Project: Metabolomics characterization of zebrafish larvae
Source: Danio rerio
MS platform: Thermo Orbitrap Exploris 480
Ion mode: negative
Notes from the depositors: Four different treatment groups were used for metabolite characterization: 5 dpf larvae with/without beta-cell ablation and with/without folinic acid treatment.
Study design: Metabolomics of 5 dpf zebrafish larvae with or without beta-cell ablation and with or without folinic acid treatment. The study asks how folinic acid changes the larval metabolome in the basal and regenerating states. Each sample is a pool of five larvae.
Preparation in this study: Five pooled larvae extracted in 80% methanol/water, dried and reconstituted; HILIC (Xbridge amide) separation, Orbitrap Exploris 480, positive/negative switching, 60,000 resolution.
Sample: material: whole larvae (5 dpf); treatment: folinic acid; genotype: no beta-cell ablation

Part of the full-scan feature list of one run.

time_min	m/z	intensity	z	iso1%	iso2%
7.29	361.004	1.3e6	-	-	-
7.29	245.114	1.3e6	-	-	-
7.29	166.975	1.2e6	-	-	-
7.29	329.990	1.1e6	-	-	-
7.29	383.037	1.1e6	-	-	-
7.29	339.983	8.9e5	-	-	-
7.29	288.120	8.7e5	-	-	-
7.29	333.049	8.2e5	-	-	-
7.29	613.139	7.5e5	1	23	-
7.29	361.061	6.8e5	-	-	-
7.29	491.106	6.6e5	-	-	-
7.29	413.043	6.3e5	-	-	-
7.30	112.937	1.1e6	-	-	-
7.30	302.148	6.7e5	-	-	-
7.31	269.978	3.5e6	-	-	-
7.32	319.101	4.7e7	1	1	5
7.32	318.097	8.2e6	-	-	-
7.32	306.077	8.2e6	1	11	5
7.32	417.079	4.1e6	-	-	-
7.32	317.094	1.5e6	-	-	-
7.32	187.092	8.5e5	-	-	-
7.32	416.075	7.2e5	-	-	-
7.32	404.054	7.0e5	-	-	-
7.34	152.060	6.4e7	-	-	-
7.34	146.046	3.9e7	1	6	1
7.34	250.037	8.9e6	-	-	-
7.34	244.023	6.6e6	1	5	-
7.34	187.996	6.2e6	-	-	-
7.34	151.056	5.8e6	-	-	-
7.34	134.049	3.4e6	-	-	-
7.34	128.035	3.0e6	1	6	-
7.34	229.012	2.1e6	-	-	-
7.34	234.029	2.0e6	-	-	-
7.34	107.067	1.5e6	-	-	-
7.34	530.137	1.3e6	-	-	-
7.34	102.056	1.2e6	-	-	-
7.34	267.072	9.8e5	-	-	-
7.34	269.968	9.4e5	-	-	-
7.34	184.986	9.2e5	-	-	-
7.34	249.033	8.3e5	-	-	-
7.34	150.053	8.0e5	-	-	-
7.34	418.041	8.0e5	-	-	-
7.34	211.026	6.5e5	-	-	-
7.34	282.050	6.4e5	-	-	-
7.35	210.028	4.6e7	1	5	1
7.35	176.936	3.1e7	-	-	-
7.35	308.006	1.4e7	1	4	2
7.35	405.982	7.6e6	1	5	3
7.35	421.064	3.8e6	1	10	-
7.35	192.018	3.4e6	1	5	-
7.35	519.041	3.3e6	1	10	-
7.35	565.048	2.4e6	1	18	-
7.35	582.092	1.5e6	-	-	-
7.35	617.018	1.3e6	-	-	-
7.35	503.959	1.3e6	-	-	-
7.35	158.925	8.1e5	-	-	-
7.36	320.062	2.8e7	-	-	-
7.36	302.052	9.2e6	1	14	2
7.36	240.051	2.2e6	1	12	-
7.36	92.035	8.2e5	-	-	-
7.36	322.067	7.4e5	-	-	-
7.36	427.026	7.4e5	-	-	-
7.37	78.959	1.4e7	-	-	-
7.37	228.082	2.6e6	-	-	-
7.37	222.062	1.2e6	-	-	-
7.38	96.970	1.1e8	1	0	1
7.38	283.053	9.4e6	-	-	-
7.38	277.033	4.6e6	1	8	-
7.38	185.076	4.1e6	-	-	-
7.38	98.956	1.7e6	-	-	-
7.38	307.996	9.8e5	-	-	-
7.39	302.135	2.3e8	1	1	1
7.39	400.113	4.4e7	1	1	2
7.39	301.131	4.3e7	-	-	-
7.39	96.960	4.0e7	-	-	-
7.39	284.125	2.3e7	-	-	-
7.39	300.128	9.9e6	-	-	-
7.39	399.110	7.9e6	-	-	-
7.39	426.022	7.4e6	-	-	-
7.39	513.171	6.8e6	1	6	-
7.39	283.121	4.7e6	-	-	-
7.39	198.106	3.8e6	-	-	-
7.39	321.066	3.3e6	-	-	-
7.39	418.028	3.3e6	1	15	-
7.39	239.131	2.0e6	-	-	-
7.39	299.125	1.9e6	-	-	-
7.39	398.106	1.7e6	-	-	-
7.39	512.168	1.3e6	-	-	-
7.39	611.147	1.2e6	-	-	-
7.39	282.117	9.8e5	-	-	-
7.40	194.938	1.3e7	-	-	-
7.40	194.928	4.4e6	-	-	-
7.40	285.963	1.4e6	-	-	-
7.40	605.277	8.9e5	-	-	-
7.40	441.041	7.5e5	-	-	-
7.40	196.933	6.6e5	-	-	-
7.41	620.719	4.4e6	1	7	-
7.41	620.217	3.1e6	1	14	-
7.42	619.716	1.6e6	-	-	-
7.42	485.114	7.9e5	-	-	-
7.42	261.073	7.3e5	-	-	-
7.42	231.099	7.2e5	-	-	-
7.42	619.214	7.1e5	-	-	-
7.42	669.707	7.0e5	-	-	-
7.44	96.970	1.0e8	-	-	-
7.44	194.946	6.6e7	1	0	1
7.44	292.923	1.0e7	-	-	-
7.44	267.058	1.0e7	-	-	-
7.44	345.009	5.2e6	-	-	-
7.44	132.030	4.6e6	1	4	-
7.44	365.036	2.7e6	-	-	-
7.44	414.019	2.1e6	-	-	-
7.44	788.128	1.6e6	-	-	-
7.44	289.033	1.5e6	-	-	-
7.44	334.066	1.2e6	-	-	-
7.44	493.009	1.2e6	-	-	-
7.44	334.112	1.1e6	-	-	-
7.44	760.079	1.1e6	1	22	-
7.44	555.621	1.1e6	-	-	-
7.44	88.988	1.1e6	-	-	-
7.44	402.995	9.5e5	-	-	-
7.44	230.007	8.1e5	-	-	-
7.44	787.125	7.7e5	-	-	-
7.44	266.055	7.6e5	-	-	-
7.44	412.869	7.3e5	-	-	-
7.44	560.089	6.9e5	-	-	-
7.44	579.027	6.8e5	-	-	-
7.45	255.126	1.5e6	-	-	-
7.45	690.152	1.3e6	-	-	-
7.45	254.913	1.0e6	-	-	-
7.45	662.102	9.1e5	1	29	-
7.46	174.947	3.2e6	-	-	-
7.46	357.000	1.4e6	-	-	-
7.46	363.020	1.0e6	-	-	-
7.46	603.965	6.9e5	-	-	-
7.47	312.464	4.0e6	2	25	-
7.47	252.491	1.3e6	2	15	-
7.47	361.452	8.3e5	1	17	-
7.47	313.463	7.2e5	-	-	-
7.47	108.012	6.3e5	-	-	-
7.47	625.934	6.2e5	-	-	-
7.48	505.988	2.0e7	1	12	3
7.48	259.022	5.9e6	1	6	-
7.48	284.978	4.9e6	2	26	-
7.48	265.043	4.1e6	-	-	-
7.48	263.475	2.3e6	2	24	-
7.48	521.007	1.4e6	-	-	-
7.48	293.486	9.9e5	2	30	-
7.48	587.979	9.1e5	1	29	19
7.49	217.003	8.4e5	1	6	-
7.50	305.069	1.0e7	2	27	-
7.50	318.093	6.4e6	-	-	-
7.50	611.145	4.4e6	1	25	12
7.50	637.194	2.9e6	-	-	-
7.50	317.592	2.6e6	1	13	-
7.50	311.581	2.3e6	-	-	-
7.50	203.067	1.7e6	1	9	-
7.50	636.191	1.0e6	-	-	-
7.50	624.169	1.0e6	1	15	11
7.50	306.066	8.4e5	2	30	-
7.50	317.090	7.8e5	-	-	-
7.50	184.010	7.5e5	1	12	18
7.50	319.091	6.3e5	-	-	-
7.51	271.034	7.4e5	1	9	-
7.54	88.040	7.0e6	1	3	-
7.54	92.048	3.9e6	-	-	-
7.54	88.988	6.5e5	-	-	-
7.55	167.092	6.0e6	-	-	-
7.55	130.062	4.7e6	1	4	-
7.55	402.995	1.2e6	1	9	5
7.55	493.985	6.9e5	-	-	-
7.55	228.039	6.7e5	-	-	-
7.56	173.093	2.9e6	1	8	-
7.56	482.961	2.3e6	1	10	3
7.57	103.040	3.4e6	-	-	-
7.59	243.099	3.3e6	1	11	1
7.59	481.977	9.4e5	1	10	-
7.60	140.012	1.6e6	-	-	-
7.62	85.004	7.9e5	-	-	-
7.64	74.025	2.9e6	1	3	-
7.65	191.020	2.2e7	1	7	1
7.65	118.051	2.6e6	1	4	-
7.65	316.117	1.4e6	1	9	-
7.65	197.040	1.3e6	-	-	-
7.65	521.983	7.7e5	1	17	4
7.65	302.101	6.9e5	1	6	-
7.65	354.073	6.9e5	1	11	-
7.66	74.025	2.8e6	1	3	-
7.66	182.111	2.0e6	-	-	-
7.66	299.102	1.3e6	1	9	-
7.67	439.085	2.8e6	1	15	5
7.68	78.959	1.2e6	-	-	-
7.70	341.109	6.2e6	1	13	3
7.70	401.130	2.2e6	1	16	3
7.70	387.115	9.3e5	1	16	-
7.70	384.115	7.9e5	1	15	-
7.71	487.178	2.3e6	1	19	6
7.72	145.062	2.9e7	1	6	1
7.72	152.073	3.1e6	-	-	-
7.72	243.039	2.0e6	1	7	2
7.72	127.051	1.8e6	1	4	5
7.72	228.064	8.1e5	-	-	-
7.72	425.081	6.6e5	1	16	11
7.73	214.049	3.4e6	1	6	2
7.73	242.080	1.6e6	1	9	-
7.73	225.065	1.1e6	1	8	17
7.73	168.043	1.0e6	1	5	-
7.73	328.128	9.6e5	1	13	-
7.77	104.035	6.9e6	1	3	-
7.80	131.046	2.1e6	1	5	-
7.80	276.098	6.4e5	-	-	-
7.87	732.305	2.2e6	1	7	-
7.87	731.803	1.4e6	1	13	-
7.92	815.839	2.7e6	2	145	-
7.92	815.338	1.4e6	-	-	-
7.92	814.836	7.1e5	-	-	-
7.97	179.056	6.8e5	1	6	-
7.98	899.876	1.1e6	-	-	-
7.98	899.374	6.3e5	-	-	-
8.05	85.004	7.6e5	-	-	-
8.14	154.062	3.4e6	1	7	1
8.18	155.002	1.1e6	-	-	-
8.23	245.097	1.9e6	-	-	-
8.23	221.060	1.3e6	1	9	4
8.24	198.106	3.6e6	-	-	-
8.79	141.017	1.2e6	-	-	-
8.94	96.970	8.9e5	-	-	-
9.02	141.017	1.2e6	-	-	-
9.10	142.975	8.2e6	1	5	-
9.10	158.989	7.0e6	1	4	-
9.10	157.994	4.1e6	1	14	7
9.10	85.004	6.8e5	-	-	-
9.10	408.911	6.7e5	1	11	34
9.12	128.960	1.3e6	-	-	-
9.13	143.970	1.0e6	-	-	-
9.13	144.973	8.9e5	-	-	-
9.16	103.040	1.5e6	-	-	-
9.17	646.876	2.7e6	1	14	50
9.17	433.907	1.2e6	1	9	29
9.17	632.860	1.1e6	-	-	-
9.17	744.853	9.5e5	1	23	53
9.20	156.991	9.6e7	-	-	-
9.20	352.945	2.3e7	1	9	21
9.20	450.922	1.3e7	1	12	27
9.20	254.968	1.0e7	-	-	-
9.20	139.976	6.3e6	1	3	7
9.20	338.929	5.7e6	1	7	26
9.20	548.899	5.3e6	-	-	-
9.20	436.906	4.0e6	-	-	-
9.20	335.930	2.4e6	-	-	-
9.20	534.883	2.2e6	1	16	36
9.20	550.898	2.1e6	-	-	-
9.20	240.952	1.8e6	-	-	-
9.20	256.966	1.5e6	-	-	-
9.20	438.904	1.2e6	1	14	14
9.20	128.960	9.0e5	-	-	-
9.20	324.914	8.3e5	-	-	-
9.20	422.891	7.4e5	-	-	-
9.21	145.963	2.3e6	-	-	-
9.25	156.994	1.4e6	-	-	-
9.25	255.971	6.6e5	-	-	-
9.28	142.975	8.1e6	-	-	-
9.41	336.971	8.7e5	1	11	15
9.42	142.020	7.8e5	-	-	-
9.43	238.994	1.2e6	1	7	8
9.45	306.981	8.2e5	-	-	-
9.47	141.017	3.2e7	-	-	-
9.48	388.984	7.9e5	1	9	10
9.50	305.023	1.1e7	1	9	2
9.50	223.020	1.0e7	1	6	2
9.50	387.026	5.9e6	1	11	3
9.50	291.008	3.4e6	1	8	1
9.50	320.997	2.7e6	1	9	7
9.50	373.010	2.5e6	1	8	3
9.50	469.029	2.4e6	1	14	4
9.50	209.004	2.1e6	1	6	1
9.50	403.000	1.9e6	1	13	7
9.50	485.003	1.3e6	1	11	6
9.50	455.014	1.1e6	1	13	4
9.50	551.032	9.4e5	1	21	4
9.50	567.006	6.7e5	1	20	6
9.50	85.004	6.2e5	-	-	-
9.51	141.017	4.0e7	1	4	1
9.51	124.002	8.7e6	1	3	1
9.51	127.001	8.2e6	1	4	-
9.51	109.986	9.7e5	1	3	-
9.51	127.997	7.9e5	-	-	-
9.52	112.986	9.9e5	1	3	-
9.60	127.001	3.9e6	-	-	-
9.60	124.002	3.5e6	-	-	-
9.61	112.986	6.2e5	-	-	-
9.63	85.004	6.7e5	-	-	-
9.69	103.040	2.1e6	-	-	-
9.79	145.963	1.7e6	-	-	-
9.87	145.963	1.7e6	-	-	-
9.92	141.017	1.4e6	-	-	-
10.02	145.963	2.3e6	-	-	-
10.08	85.004	6.2e5	-	-	-
10.60	156.991	1.1e6	1	4	7
10.62	141.017	1.9e6	1	5	-
10.62	203.056	1.3e6	-	-	-
10.62	145.098	1.1e6	-	-	-
10.62	96.970	7.9e5	-	-	-
10.63	153.112	1.9e6	-	-	-
10.63	154.062	9.0e5	1	7	3
10.65	85.004	7.2e5	-	-	-
10.66	145.963	2.1e6	-	-	-
10.66	195.051	9.4e5	-	-	-
10.69	155.002	2.0e6	1	3	7
10.77	173.104	8.2e5	1	7	-
10.84	145.963	2.3e6	-	-	-
10.92	172.958	1.2e6	-	-	-
11.56	141.017	1.5e6	-	-	-
11.56	116.929	6.2e5	-	-	-
11.95	194.906	1.8e6	-	-	-
11.97	116.929	7.1e5	-	-	-
12.12	141.017	1.8e6	-	-	-
12.13	145.963	1.5e6	-	-	-
12.18	103.040	4.7e6	1	5	-
12.53	145.963	1.5e6	-	-	-
12.54	141.017	1.5e6	-	-	-
12.60	217.003	1.7e6	1	6	1
12.61	240.871	7.4e5	-	-	-
12.83	141.017	1.5e6	-	-	-
12.83	145.963	1.4e6	-	-	-
12.85	194.906	1.8e6	-	-	-
12.87	201.026	1.8e6	-	-	-
12.93	141.017	1.5e6	-	-	-
12.93	119.035	7.9e5	-	-	-
13.68	145.963	1.9e6	-	-	-
13.85	145.963	2.2e6	-	-	-
15.77	145.963	3.5e6	-	-	-
16.62	145.963	2.6e6	-	-	-
